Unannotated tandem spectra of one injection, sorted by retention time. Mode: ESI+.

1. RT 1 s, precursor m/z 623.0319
269.9369:64 287.9469:57 289.9412:87 290.9284:50 291.9394:46 331.9533:129 351.9601:100 353.9603:60 373.9639:48 393.9710:229 395.9664:48 413.9769:176 415.9709:159 455.9865:202 457.9824:65 475.9944:245 477.9893:381 478.9867:45 540.0057:999 541.0107:132 558.0179:343 623.0322:926

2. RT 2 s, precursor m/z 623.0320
125.9902:49 269.9371:53 287.9482:47 289.9425:86 290.9288:60 331.9531:132 333.9474:49 351.9609:87 353.9561:49 393.9694:233 413.9783:157 415.9729:132 455.9864:202 457.9862:74 475.9939:216 477.9887:383 478.9892:55 540.0071:999 541.0079:122 558.0176:339 559.0213:46 623.0328:846

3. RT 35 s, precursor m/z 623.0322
269.9365:48 287.9453:39 289.9409:63 290.9281:57 291.9423:42 329.9613:51 331.9510:120 351.9598:82 353.9584:51 373.9628:51 393.9688:202 413.9767:167 415.9739:127 455.9872:188 457.9832:80 475.9944:262 477.9900:411 478.9908:39 540.0048:957 541.0104:95 558.0160:354 623.0323:999

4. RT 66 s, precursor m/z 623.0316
269.9350:57 287.9443:51 289.9439:76 292.9253:49 311.9504:55 331.9549:123 351.9603:113 353.9569:50 393.9696:221 395.9682:47 413.9740:146 415.9706:123 455.9890:215 457.9852:68 475.9929:271 477.9882:390 478.9890:57 540.0070:999 541.0094:124 558.0196:346 559.0227:49 623.0322:907

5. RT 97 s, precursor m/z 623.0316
269.9383:49 287.9453:50 289.9413:66 291.9392:47 331.9543:126 333.9491:44 351.9591:92 353.9520:49 373.9625:48 391.9710:37 393.9687:241 395.9644:44 413.9749:165 415.9724:122 455.9881:240 457.9857:61 475.9926:221 477.9863:353 540.0060:999 541.0097:110 558.0161:339 623.0321:900

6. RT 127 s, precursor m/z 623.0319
269.9342:50 287.9453:54 289.9431:75 290.9272:51 291.9418:48 331.9530:123 351.9572:90 353.9564:46 373.9686:48 393.9707:239 395.9680:44 413.9774:164 415.9734:148 455.9854:196 457.9854:81 475.9924:217 477.9892:409 478.9859:54 540.0055:999 541.0074:117 558.0176:346 623.0312:930

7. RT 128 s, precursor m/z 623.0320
289.9400:93 290.9269:44 291.9398:60 329.9599:49 331.9541:126 351.9600:93 352.9473:45 353.9567:63 373.9635:50 393.9682:249 413.9749:158 415.9709:152 455.9879:205 457.9805:69 475.9937:239 477.9889:383 478.9883:52 540.0061:999 541.0094:110 558.0156:349 559.0245:50 623.0315:874

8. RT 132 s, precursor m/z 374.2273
100.0435:55 102.0571:65 116.0714:62 132.1034:59 144.0662:150 147.0794:77 148.0560:238 175.9603:59 183.1117:63 197.1221:82 198.0558:56 199.1795:999 200.1841:128 210.7909:54 213.0950:73 215.1411:100 227.1680:126 233.1256:58 261.1429:189 270.1635:54 287.0141:54 313.9542:54

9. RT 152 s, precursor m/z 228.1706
95.9733:359 113.0243:384 126.1279:671 128.0834:492 129.0212:410 134.0639:507 138.0535:502 145.9102:353 154.1167:379 167.1208:518 183.0975:697 183.1549:379 192.9787:999 193.9633:389 194.9831:379 210.1603:625 210.9864:476 214.1366:389 219.9574:348 228.1693:840

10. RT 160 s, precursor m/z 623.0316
269.9377:51 287.9473:54 289.9442:65 290.9242:48 291.9381:54 329.9586:52 331.9559:125 351.9578:99 353.9512:50 373.9671:55 393.9699:274 395.9653:55 413.9764:174 415.9736:147 455.9864:185 457.9779:63 475.9935:231 477.9883:399 540.0060:999 541.0074:120 558.0167:347 623.0323:920

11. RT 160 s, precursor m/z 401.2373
113.0592:50 114.0585:59 116.0707:999 129.0986:62 141.1007:109 159.1123:729 160.1115:49 169.0596:61 169.0953:735 170.1026:51 171.1013:51 173.0923:58 184.0729:99 185.1624:95 187.1039:633 187.1362:84 197.1011:102 199.1413:75 209.0946:72 215.1383:310 268.1394:51 268.1673:318

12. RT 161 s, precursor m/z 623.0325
269.9375:46 289.9429:48 290.9274:40 291.9369:42 329.9566:39 331.9543:106 333.9439:39 351.9590:96 353.9485:41 393.9696:223 413.9765:159 415.9697:163 455.9894:232 457.9781:44 475.9958:228 477.9878:400 478.9908:50 540.0043:970 541.0066:111 558.0192:374 559.0224:40 623.0330:999

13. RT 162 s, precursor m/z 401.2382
112.0712:43 116.0703:999 128.0386:42 144.1074:43 151.9762:54 159.1136:618 169.0981:409 170.0922:63 172.1156:47 173.0876:55 187.0649:58 187.1068:471 188.1016:51 209.1377:48 215.0741:53 215.1349:194 223.1453:66 237.0756:45 255.1236:45 268.1700:189 286.1836:64 319.1702:44

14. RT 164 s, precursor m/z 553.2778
95.0490:65 95.0812:67 107.0824:119 125.0572:110 133.1022:84 143.0683:173 144.1003:165 161.1333:99 162.1140:100 175.1419:118 189.1292:70 203.1450:276 221.1547:160 227.0883:222 227.1334:85 231.1388:196 245.0958:84 410.2397:64 428.2620:999 429.2647:352 535.2747:120 553.2767:627

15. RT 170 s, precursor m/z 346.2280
101.0688:61 142.1250:164 143.1178:155 159.1229:62 163.0352:57 174.9839:61 184.0707:56 187.0892:71 187.1437:999 188.1423:121 198.0928:55 199.0559:63 200.0861:62 205.0838:59 215.1432:90 218.0071:75 220.9878:56 232.1207:57 241.0812:56 254.0697:75 255.0860:58 319.1357:57

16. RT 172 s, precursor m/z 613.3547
98.0600:54 167.0754:41 184.0751:93 185.0637:51 185.0902:140 187.1452:182 203.1028:57 205.1188:166 207.0719:38 215.1395:64 227.1425:47 266.0096:50 282.1464:51 300.1548:135 302.1733:370 345.1404:40 381.2012:43 385.1030:39 399.1386:75 399.2218:999 400.2292:228 466.1556:56

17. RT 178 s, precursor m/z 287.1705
110.0700:134 116.0701:116 129.1012:999 130.0498:553 130.0966:111 144.0990:110 146.1201:100 147.0771:183 155.1180:142 170.0404:191 171.1087:146 175.1165:469 184.0746:82 187.0683:165 197.1622:147 200.1451:184 204.0923:97 224.1750:143 244.0770:146 252.1624:89 261.1168:79 271.1441:131

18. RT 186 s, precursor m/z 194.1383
110.0705:188 112.0861:93 116.0705:238 120.0799:139 129.0772:62 129.0981:150 130.0692:90 130.0976:103 135.0244:97 135.0417:419 136.0760:61 144.0605:93 149.0938:64 150.0909:72 156.1131:92 157.1114:102 158.0922:162 164.1162:73 175.0766:64 175.1177:999 177.0736:73 185.1040:123

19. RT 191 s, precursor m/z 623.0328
125.9917:51 287.9456:54 289.9420:74 291.9358:45 331.9550:116 333.9507:59 351.9583:100 353.9505:54 373.9654:63 393.9688:245 395.9707:49 413.9763:158 415.9742:138 455.9874:229 457.9847:73 475.9924:226 477.9897:364 478.9831:47 540.0060:979 541.0066:97 558.0186:350 623.0323:999

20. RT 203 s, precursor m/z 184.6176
110.0702:216 113.9618:46 115.0542:78 131.9741:67 148.9754:30 183.0361:32 183.0914:999

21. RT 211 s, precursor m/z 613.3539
126.0209:356 129.1036:143 157.0924:131 175.1067:162 184.0742:585 185.0919:188 187.1081:162 208.0654:999 209.1314:175 211.1435:301 215.1384:194 282.1500:216 302.1643:317 335.2084:180 335.2367:556 353.2427:211 399.2318:616 400.2163:152 460.2209:131 460.2592:168 478.2467:183 588.2479:149

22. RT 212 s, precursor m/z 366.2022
103.0553:95 110.0696:130 120.0798:290 121.0962:95 125.0004:117 131.0845:138 143.0794:138 153.0423:165 173.0919:89 173.1313:590 174.1353:83 176.0754:81 184.0727:147 207.1088:178 213.0740:81 225.0565:117 251.1856:84 268.1631:81 270.0576:181 285.0764:999 286.0690:238 350.2039:88

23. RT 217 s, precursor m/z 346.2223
97.0656:105 111.1110:75 128.1064:132 139.1115:424 144.0986:233 146.0893:70 156.0942:79 157.1061:130 173.1275:471 174.1285:91 176.0796:68 184.0698:78 185.1294:68 199.1233:71 201.1235:73 241.1434:999 242.1507:102 255.1786:136 267.2085:73 287.1441:83 295.1991:89 346.2194:359

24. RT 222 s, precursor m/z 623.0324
125.9932:51 184.0710:82 287.9472:40 289.9429:91 290.9281:57 329.9593:45 331.9526:127 351.9593:79 352.9499:44 393.9711:221 395.9675:47 413.9762:131 415.9731:153 455.9858:193 457.9831:54 475.9923:218 477.9884:400 478.9896:53 540.0057:999 541.0085:146 558.0164:362 623.0327:933

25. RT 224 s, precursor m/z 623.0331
184.0695:39 289.9443:60 290.9279:38 291.9407:48 329.9580:61 331.9530:109 351.9605:77 353.9548:52 393.9695:217 395.9642:39 413.9772:134 415.9726:141 455.9861:176 457.9824:70 475.9929:207 477.9900:363 478.9760:42 540.0059:999 541.0118:117 558.0137:324 559.0185:36 623.0315:979

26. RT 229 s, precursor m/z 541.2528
144.1012:150 148.0034:650 255.1311:155 263.0889:66 272.1609:278 273.1448:114 307.1877:52 312.1948:62 352.1538:63 356.1818:397 357.1733:200 380.1480:999 381.1529:249 382.1503:59 398.1579:109 412.1733:252 413.1772:58 464.1674:37 482.1799:619 483.1818:142 484.1705:51 541.2545:499

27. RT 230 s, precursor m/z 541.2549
144.0956:99 148.0043:999 149.9994:117 161.1328:83 184.0684:123 205.1556:65 208.0604:63 255.1306:78 272.1617:193 273.1512:135 356.1815:393 357.1640:83 357.2058:65 359.1951:75 380.1455:694 381.1515:200 382.1572:70 398.1657:86 412.1759:236 482.1783:263 483.1810:135 541.2604:271

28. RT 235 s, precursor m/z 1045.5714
335.2348:284 336.2388:84 353.2466:56 460.2501:564 461.2526:172 462.2534:56 478.2600:410 479.2628:145 480.2563:33 496.2709:999 497.2727:281 498.2725:109 514.2818:741 515.2844:238 516.2809:71 532.2906:370 533.2966:101 534.2944:36 536.2659:197 537.2687:39 1045.5776:45

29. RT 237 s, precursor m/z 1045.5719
335.2354:106 353.2460:43 460.2502:337 461.2538:97 462.2617:85 478.2608:342 479.2645:89 480.2666:38 496.2703:289 497.2753:82 498.2815:45 514.2812:531 515.2853:140 516.2897:62 530.2792:33 532.2914:999 533.2953:263 534.2926:71 536.2631:31

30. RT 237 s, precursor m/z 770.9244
208.0627:170 335.2350:153 337.2502:205 338.2530:53 353.2462:71 460.2512:248 461.2514:54 462.2644:999 463.2690:252 464.2655:62 478.2580:246 479.2634:67 480.2758:249 481.2785:79 496.2717:434 497.2757:130 498.2853:306 499.2859:72 514.2808:358 515.2857:117 516.2959:424 517.3013:89

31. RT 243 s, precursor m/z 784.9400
148.0033:77 208.0621:255 337.2502:222 338.2540:73 413.2667:108 431.2769:94 462.2649:999 463.2698:324 464.2660:102 480.2756:167 481.2735:38 498.2879:231 499.2962:71 502.2563:109 516.2993:364 517.3047:130 518.2922:35 520.2696:170 521.2689:49 538.2793:984 539.2831:299 540.2842:95

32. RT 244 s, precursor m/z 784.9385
148.0024:75 208.0631:197 337.2512:252 338.2566:64 413.2641:101 414.2678:36 431.2752:82 462.2642:999 463.2697:326 464.2664:114 480.2789:156 498.2857:238 499.2892:61 502.2566:91 516.2970:417 517.2996:140 518.3010:58 520.2668:213 521.2712:52 538.2790:983 539.2844:258 540.2793:111

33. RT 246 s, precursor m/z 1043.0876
337.2512:46 462.2672:493 463.2675:153 464.2740:40 480.2738:149 481.2775:40 498.2875:307 499.2920:83 516.2983:809 517.3013:245 518.2958:74 520.2664:69 521.2748:34 532.3016:39 538.2813:999 539.2827:314 540.2776:99 641.3228:47 1031.5930:257 1032.5981:145 1033.5981:82 1034.5956:34

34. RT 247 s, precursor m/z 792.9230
208.0621:280 209.0650:31 210.0635:30 337.2518:283 338.2563:92 462.2645:999 463.2678:358 464.2679:64 480.2763:151 481.2804:44 498.2881:162 499.2925:55 500.2123:177 501.2163:43 516.2966:227 517.3069:70 518.2274:81 536.2275:36 538.2815:87 560.2729:32

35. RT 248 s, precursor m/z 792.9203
208.0620:246 337.2507:279 338.2545:78 462.2659:999 463.2677:327 464.2690:99 480.2780:120 481.2847:39 498.2863:161 499.2812:37 500.2116:154 501.2188:45 516.2957:168 517.3018:64 518.2281:82 536.2373:47 538.2813:95

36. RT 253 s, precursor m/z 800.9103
208.0638:235 337.2531:270 338.2524:68 462.2648:999 463.2679:293 464.2688:90 480.2706:111 481.2813:45 498.2849:151 499.2848:34 516.1461:68 516.1890:129 516.2949:227 517.1927:33 517.3059:83 534.1964:148 535.1974:34 538.2776:34 552.2083:121 553.2147:34

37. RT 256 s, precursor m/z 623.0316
269.9373:48 287.9480:44 289.9433:75 291.9371:43 329.9583:42 331.9529:137 351.9608:95 353.9554:50 393.9691:235 395.9674:50 413.9762:131 415.9724:152 455.9857:195 457.9852:73 475.9936:256 477.9897:386 478.9887:54 540.0048:999 541.0089:113 558.0169:338 559.0204:46 623.0323:968

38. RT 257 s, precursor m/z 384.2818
125.0990:188 133.1027:96 139.1073:186 147.1162:108 149.0994:103 151.1124:99 153.1271:120 163.1104:156 163.1521:97 173.1186:129 181.0979:104 181.1237:242 191.1027:140 193.1221:438 211.1340:452 223.1339:200 227.1293:148 275.1965:290 293.2095:999 294.2136:273 311.2213:385 384.2795:519

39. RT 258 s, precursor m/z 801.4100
208.0637:339 209.0690:46 222.0813:37 319.2353:32 337.2508:303 338.2492:116 462.1532:33 462.2644:999 463.2688:318 464.2624:132 480.2746:111 481.2914:52 498.2875:174 499.2849:60 516.1889:108 516.2985:247 517.1868:31 517.3043:68 518.2173:34 534.2037:128 535.1998:55 552.2089:148

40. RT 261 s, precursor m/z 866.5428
126.0204:56 184.0736:40 208.0644:343 209.0665:51 213.1653:60 337.2495:290 338.2549:93 462.1541:43 462.2655:999 463.2698:247 464.2621:102 480.2780:76 498.2504:40 498.2881:136 499.2961:37 516.2977:138 517.3032:33 538.2850:33

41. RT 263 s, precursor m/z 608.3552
104.1064:144 184.0728:999 185.0738:49 208.0599:32 258.1065:34 490.2524:33 491.2599:37 516.1869:246 517.1839:75 534.1921:127 535.1953:34 552.1998:65 558.3077:43 570.2252:33

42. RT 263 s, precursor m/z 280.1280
105.0709:75 107.0878:99 121.0989:60 133.0937:50 159.1236:213 171.1169:55 185.1202:56 201.0935:67 201.1614:999 202.1626:83 211.1523:59 217.9913:63 219.1703:270 220.1751:75 229.1599:157 247.1674:676 250.1531:52 250.1912:253 253.1972:105 264.1819:62 265.1755:67 278.1429:66

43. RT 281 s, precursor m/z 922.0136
208.0561:15 215.1767:19 269.1700:15 295.1358:17 337.2487:27 339.2669:18 424.1749:20 462.2496:36 462.2804:28 463.2730:22 464.2851:149 465.2879:47 466.2792:18 482.3062:30 504.2685:24 522.2778:31 523.2775:17 538.2639:29 677.9727:22 789.9621:22 789.9974:33 922.0135:999

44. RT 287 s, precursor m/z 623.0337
287.9464:34 289.9419:60 290.9229:35 291.9397:36 309.9491:36 331.9529:100 351.9595:67 353.9521:43 373.9625:36 393.9686:222 413.9742:111 415.9705:126 455.9858:160 457.9808:48 475.9926:186 477.9899:361 478.9853:43 540.0061:877 541.0051:104 558.0192:311 559.0158:41 623.0308:999

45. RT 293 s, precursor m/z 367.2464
95.0873:256 105.0712:480 109.0691:220 109.0972:273 121.0969:423 131.0858:203 140.1061:352 144.1011:999 145.1013:927 147.1154:235 149.1020:275 157.0507:267 158.1152:250 163.1500:263 173.1339:209 184.0769:316 187.1457:416 205.1636:367 220.1338:216 229.1169:269 295.2222:216 365.1914:226

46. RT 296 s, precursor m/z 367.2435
109.0972:56 121.1010:47 136.0803:38 142.1583:42 144.1028:34 149.0955:31 160.1164:29 163.1051:30 169.0802:27 171.0631:34 185.0317:27 187.1238:41 187.1479:45 223.0898:27 253.1512:26 261.0223:30 267.2241:31 275.1897:26 292.1779:26 333.1775:30 349.2010:26 367.2435:999

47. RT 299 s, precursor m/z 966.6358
126.0199:91 264.0927:47 323.2719:54 379.3003:59 386.2907:53 410.2918:64 462.2629:49 475.3473:50 504.3155:424 505.3182:197 522.3239:999 523.3275:277 524.3242:120 540.3412:240 541.3324:113 542.3389:50 545.3113:46 558.3514:63 562.3150:70 596.2805:52 603.3130:52 612.2574:53

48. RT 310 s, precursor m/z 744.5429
177.1638:33 184.0727:105 195.1759:66 253.1873:30 297.1467:33 297.2055:207 298.2102:41 319.1859:70 351.2105:65 353.2256:51 356.2782:999 357.2020:86 357.2809:245 358.2102:50 358.2886:37 359.2023:36 391.2452:99 392.2494:32 413.2120:31

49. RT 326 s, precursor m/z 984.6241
104.1063:90 184.0726:230 211.0715:33 450.3002:44 468.3063:999 469.3080:223 470.3130:34

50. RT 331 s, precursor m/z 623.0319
184.0722:70 269.9355:52 287.9500:69 289.9442:99 291.9374:59 329.9584:68 331.9532:144 351.9603:107 353.9541:54 393.9692:220 413.9775:167 415.9727:156 416.9583:55 455.9836:173 457.9829:59 475.9945:254 477.9890:453 478.9755:63 540.0054:999 541.0112:155 558.0171:359 623.0306:935

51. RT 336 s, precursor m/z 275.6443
104.1032:129 107.0840:104 133.0971:97 135.1152:76 149.0138:97 175.1421:76 181.0228:72 184.0724:485 206.9317:76 214.9352:278 215.1741:118 216.9728:79 219.1297:89 237.9675:87 237.9937:144 240.0492:92 240.0988:394 252.9412:137 256.0047:999 257.0060:154 270.9645:327 274.0102:330

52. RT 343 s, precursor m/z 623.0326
184.0741:112 287.9482:53 289.9474:52 290.9261:59 331.9516:120 333.9463:50 351.9595:100 352.9438:46 353.9519:47 373.9557:45 393.9684:204 413.9736:135 415.9732:168 444.3532:45 455.9824:169 475.9917:218 477.9879:410 478.9930:49 540.0052:999 541.0112:124 558.0139:360 623.0298:943

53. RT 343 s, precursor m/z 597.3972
133.1044:91 141.0155:311 159.1026:100 175.1470:120 184.0708:999 185.0786:89 203.1760:150 208.0660:91 213.1555:118 215.1769:231 254.2019:116 255.2084:278 256.2186:98 285.2590:93 365.3217:137 367.3340:701 368.3408:130 385.3478:262 555.2677:94 572.2597:93 594.3160:93 595.3129:91

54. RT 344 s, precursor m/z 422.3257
95.0831:289 105.0712:105 109.0979:274 110.0699:379 111.0757:114 123.1159:128 133.1003:87 139.0481:84 144.1014:407 147.1150:90 151.1086:128 156.0258:117 156.0764:566 165.0895:81 173.1330:107 181.0942:121 184.0712:601 205.1563:83 241.1353:81 254.2038:103 307.1923:134 422.3297:999

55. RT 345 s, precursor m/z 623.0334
125.9925:51 184.0724:94 269.9379:43 289.9407:64 290.9284:54 331.9518:75 349.9613:51 351.9617:98 373.9685:48 391.9724:41 393.9669:223 395.9668:50 413.9763:164 415.9712:112 455.9837:187 457.9850:61 475.9955:234 477.9879:367 540.0052:955 541.0076:124 558.0168:367 623.0319:999

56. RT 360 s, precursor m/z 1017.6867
104.1062:202 184.0723:999 185.0755:49 459.2471:131 460.2514:65 496.3367:557 497.3455:129 518.3206:321 519.3262:136 520.3302:48 522.3538:361 523.3581:81 544.3288:37 1017.6876:68

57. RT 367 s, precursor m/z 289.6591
95.0863:92 97.1031:107 104.1086:264 109.1036:123 181.0257:194 184.0761:566 214.9412:198 216.9724:107 224.1030:118 228.9791:109 232.9563:130 237.9936:137 240.0946:286 241.1027:105 244.0307:86 244.9536:113 252.9508:138 256.0009:999 257.0131:103 270.9704:459 273.9849:97 274.0165:343

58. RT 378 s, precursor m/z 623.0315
125.9921:50 184.0723:549 289.9450:61 321.2365:230 322.2386:160 331.9493:98 351.9600:98 353.9535:52 393.9667:202 395.9618:49 413.9747:201 415.9700:163 416.9618:51 455.9899:235 457.9803:76 475.9933:201 477.9862:423 478.9762:70 540.0069:999 541.0082:108 558.0131:344 623.0270:856

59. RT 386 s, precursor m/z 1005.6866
104.1068:139 184.0725:316 506.3582:72 524.3674:999 525.3707:298 526.3766:54

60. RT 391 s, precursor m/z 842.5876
104.1063:363 146.9793:48 184.0727:79 341.3003:43 485.2596:33 487.2777:859 488.2779:203 489.2833:34 544.3367:48 546.3518:999 547.3544:286 548.3005:41 548.3576:58

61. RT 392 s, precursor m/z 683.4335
104.1060:8 184.0733:245 185.0528:12 185.0794:16 209.1947:7 293.2286:9 311.2122:13 341.2931:14 370.2909:106 371.1826:7 371.2899:27 372.3003:16 487.2775:14 680.4228:10 680.4845:12 681.4295:13 683.4339:999

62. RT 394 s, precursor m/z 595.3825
104.1062:10 115.0388:17 140.0654:6 155.0691:8 158.0777:10 171.0573:13 182.0822:7 184.0727:104 185.0737:8 189.0771:17 208.9970:6 215.0849:7 234.0755:7 240.0963:6 301.1425:26 319.2253:34 331.1656:6 341.3071:30 455.3342:59 456.3473:19 465.2158:6 595.3801:999

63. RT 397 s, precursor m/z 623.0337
184.0732:268 204.9743:57 287.9451:64 289.9436:82 290.9224:58 331.9547:140 351.9563:82 373.9607:67 393.9687:263 395.9683:74 413.9803:153 415.9714:176 455.9818:199 457.9878:81 475.9949:283 477.9900:447 478.9813:64 540.0064:977 541.0054:210 558.0155:358 559.0217:63 623.0301:999

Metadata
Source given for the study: animalia
MS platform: maXis
Preparation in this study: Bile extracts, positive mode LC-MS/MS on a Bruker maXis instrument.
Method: positive mode LC-MS/MS, maXis
Material: bile
Title: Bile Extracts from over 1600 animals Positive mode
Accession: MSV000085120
